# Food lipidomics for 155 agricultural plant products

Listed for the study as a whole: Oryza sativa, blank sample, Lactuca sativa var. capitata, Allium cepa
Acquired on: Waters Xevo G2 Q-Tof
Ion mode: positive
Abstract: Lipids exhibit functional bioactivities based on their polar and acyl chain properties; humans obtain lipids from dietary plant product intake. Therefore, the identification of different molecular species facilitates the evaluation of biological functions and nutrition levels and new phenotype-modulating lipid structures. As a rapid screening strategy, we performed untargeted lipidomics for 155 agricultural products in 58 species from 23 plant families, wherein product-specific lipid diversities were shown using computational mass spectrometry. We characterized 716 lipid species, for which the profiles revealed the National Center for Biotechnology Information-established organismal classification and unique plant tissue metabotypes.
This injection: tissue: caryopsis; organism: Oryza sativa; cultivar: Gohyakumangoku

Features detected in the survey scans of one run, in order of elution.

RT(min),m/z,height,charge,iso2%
6.98,903.754,7.1e2,-,-
6.98,183.138,6.2e2,-,-
6.98,163.132,5.9e2,-,-
6.99,957.823,7.7e2,-,-
6.99,260.155,6.6e2,-,-
6.99,239.130,5.9e2,-,-
7.00,399.352,7.1e2,-,-
7.00,211.100,6.4e2,-,-
7.01,283.150,7.5e2,-,-
7.01,237.165,6.8e2,-,-
7.01,896.753,5.9e2,-,-
7.02,861.737,1.7e3,-,-
7.02,213.116,8.1e2,-,-
7.02,211.095,6.7e2,-,-
7.03,171.097,6.8e2,-,-
7.04,129.102,1.3e3,-,-
7.04,262.166,8.6e2,-,-
7.04,139.046,7.2e2,-,-
7.05,420.321,1.4e3,-,-
7.05,193.145,9.8e2,-,-
7.05,309.227,8.5e2,-,-
7.05,736.666,8.1e2,-,-
7.05,255.159,6.1e2,-,-
7.05,244.190,6.0e2,-,-
7.06,183.101,1.3e3,-,-
7.06,195.123,7.1e2,-,-
7.06,171.102,6.6e2,-,-
7.06,171.148,1.5e3,-,-
7.06,139.054,9.4e2,-,-
7.07,211.132,1.1e3,-,-
7.07,229.146,8.9e2,-,-
7.07,957.841,8.4e2,-,-
7.07,860.731,7.9e2,-,-
7.07,114.091,7.9e2,-,-
7.07,209.116,6.1e2,-,-
7.07,880.763,9.6e2,-,-
7.07,444.401,9.2e2,-,-
7.08,262.164,1.1e3,-,-
7.08,888.787,6.0e2,-,-
7.08,905.773,6.8e2,-,-
7.08,135.101,6.6e2,-,-
7.08,896.759,6.5e2,-,-
7.09,906.775,1.8e3,-,-
7.09,696.638,1.4e3,-,-
7.09,892.821,8.0e2,-,-
7.09,726.660,7.8e2,-,-
7.09,957.807,1.7e3,-,-
7.09,913.770,1.5e3,-,-
7.09,123.076,9.8e2,-,-
7.09,867.737,7.5e2,-,-
7.10,906.246,1.1e3,-,-
7.10,167.108,7.8e2,-,-
7.10,153.090,7.5e2,-,-
7.10,197.115,6.7e2,-,-
7.10,213.149,6.5e2,-,-
7.10,798.727,1.4e3,1,-
7.10,907.780,1.0e3,-,-
7.10,201.112,7.8e2,-,-
7.10,697.655,7.6e2,-,-
7.10,185.118,7.5e2,-,-
7.10,195.138,6.5e2,-,-
7.10,519.303,6.1e2,-,-
7.10,211.098,5.9e2,-,-
7.11,260.149,9.8e2,-,-
7.11,830.728,8.2e2,-,-
7.11,195.116,6.8e2,-,-
7.11,207.158,6.3e2,-,-
7.11,428.383,5.9e2,-,-
7.11,188.960,1.4e3,-,-
7.11,413.269,1.1e3,-,-
7.11,223.132,6.9e2,-,-
7.12,921.750,1.7e3,-,-
7.12,907.260,9.2e2,-,-
7.12,229.142,8.2e2,-,-
7.12,197.120,7.2e2,-,-
7.12,870.743,6.2e2,-,-
7.12,193.142,1.1e3,-,-
7.12,829.733,9.9e2,-,-
7.12,449.338,9.6e2,-,-
7.14,885.697,8.0e2,-,-
7.15,870.701,9.4e2,-,-
7.15,251.169,7.2e2,-,-
7.15,209.110,6.4e2,-,-
7.15,901.518,6.0e2,-,-
7.16,251.189,1.2e3,-,-
7.16,211.134,1.1e3,-,-
7.16,1006.841,6.5e2,-,-
7.17,855.736,1.6e3,-,-
7.17,931.812,1.3e3,-,-
7.17,824.750,1.3e3,-,-
7.17,293.187,6.9e2,-,-
7.17,960.821,6.9e2,-,-
7.17,856.755,6.3e2,-,-
7.19,933.695,1.4e3,1,-
7.19,927.774,9.5e2,1,-
7.19,940.801,6.2e2,-,-
7.20,911.707,1.2e3,-,-
7.20,171.138,9.0e2,-,-
7.23,846.286,1.2e3,1,-
7.23,267.158,6.5e2,-,-
